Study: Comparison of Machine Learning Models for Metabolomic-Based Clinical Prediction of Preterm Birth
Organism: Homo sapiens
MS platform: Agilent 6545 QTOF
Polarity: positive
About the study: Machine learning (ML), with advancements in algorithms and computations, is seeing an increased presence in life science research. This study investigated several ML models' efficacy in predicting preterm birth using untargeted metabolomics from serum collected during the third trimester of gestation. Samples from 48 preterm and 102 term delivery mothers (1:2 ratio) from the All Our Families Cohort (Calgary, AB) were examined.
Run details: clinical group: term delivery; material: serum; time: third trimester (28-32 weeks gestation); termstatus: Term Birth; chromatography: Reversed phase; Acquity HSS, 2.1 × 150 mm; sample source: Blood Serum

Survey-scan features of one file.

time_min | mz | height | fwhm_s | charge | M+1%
4.11 | 66.004 | 3.4e2 | 3 | - | -
4.11 | 541.298 | 6.4e2 | 20 | - | -
4.11 | 441.245 | 3.2e2 | 2 | - | -
4.12 | 255.083 | 6.0e2 | 3 | - | -
4.12 | 199.093 | 3.9e2 | 4 | - | -
4.12 | 211.143 | 3.5e2 | 2 | - | -
4.13 | 193.143 | 4.5e2 | 3 | - | -
4.14 | 186.068 | 9.2e2 | 3 | - | -
4.14 | 188.065 | 3.4e2 | 3 | - | -
4.14 | 447.182 | 3.2e2 | 2 | - | -
4.15 | 163.073 | 1.4e3 | 3 | - | -
4.15 | 344.193 | 1.3e3 | 8 | - | -
4.15 | 202.084 | 8.6e2 | 3 | - | -
4.15 | 201.110 | 5.5e2 | 3 | - | -
4.15 | 371.226 | 4.4e2 | 3 | - | -
4.15 | 205.088 | 3.6e2 | 2 | - | -
4.16 | 241.104 | 1.4e3 | 6 | - | -
4.16 | 167.067 | 3.9e2 | 3 | - | -
4.16 | 271.115 | 6.1e2 | 4 | - | -
4.17 | 200.164 | 4.5e2 | 2 | - | -
4.17 | 263.138 | 4.4e2 | 3 | - | -
4.17 | 221.128 | 3.0e2 | 2 | - | -
4.17 | 366.237 | 1.3e3 | 3 | - | -
4.17 | 127.073 | 4.9e2 | 13 | - | -
4.17 | 189.049 | 3.6e2 | 2 | - | -
4.17 | 172.550 | 3.1e2 | 3 | - | -
4.18 | 213.073 | 7.3e2 | 4 | - | -
4.18 | 152.036 | 5.5e2 | 4 | - | -
4.18 | 140.951 | 2.4e2 | 2 | - | -
4.18 | 309.081 | 3.9e2 | 2 | - | -
4.18 | 225.073 | 3.3e2 | 3 | - | -
4.18 | 180.065 | 3.3e2 | 2 | - | -
4.18 | 263.052 | 3.1e2 | 1 | - | -
4.19 | 105.033 | 4.6e2 | 3 | - | -
4.19 | 160.133 | 1.1e3 | 3 | - | -
4.19 | 333.150 | 7.0e2 | 3 | - | -
4.19 | 626.350 | 3.2e2 | 3 | - | -
4.20 | 114.128 | 3.6e2 | 3 | - | -
4.21 | 184.003 | 4.3e2 | 129 | - | -
4.21 | 303.104 | 1.3e3 | 3 | - | -
